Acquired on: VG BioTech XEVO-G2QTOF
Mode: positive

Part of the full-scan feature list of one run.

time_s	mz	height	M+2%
626	307.120	1.2e3	-
627	743.472	9.9e2	-
627	581.427	1.2e3	-
629	510.355	1.1e3	-
631	228.233	1.5e3	-
633	641.442	2.1e3	-
633	642.445	1.0e3	-
634	112.018	1.5e3	-
636	353.269	1.6e3	-
636	261.222	1.6e3	-
636	139.988	1.3e3	-
637	111.020	3.1e3	-
643	313.275	2.0e3	-
643	262.225	1.5e3	-
643	243.211	2.4e3	-
643	335.258	1.5e3	-
643	353.269	9.2e3	-
643	261.222	7.3e3	-
644	354.272	2.5e3	-
645	354.275	1.2e3	-
648	313.271	1.2e3	-
652	608.260	2.7e3	-
652	606.248	1.2e3	-
652	655.279	1.4e3	-
652	607.257	6.7e3	-
652	782.558	1.8e3	-
652	779.560	1.1e3	-
653	780.555	7.8e3	-
653	778.539	3.7e3	-
653	756.555	2.4e3	-
653	608.272	1.1e3	-
653	782.569	2.0e3	-
653	712.456	1.3e3	-
653	581.419	1.0e3	-
654	355.275	2.3e3	-
654	756.565	1.9e3	-
654	961.498	1.1e3	-
654	714.483	1.1e3	-
654	613.411	8.1e3	12
654	672.423	1.1e3	-
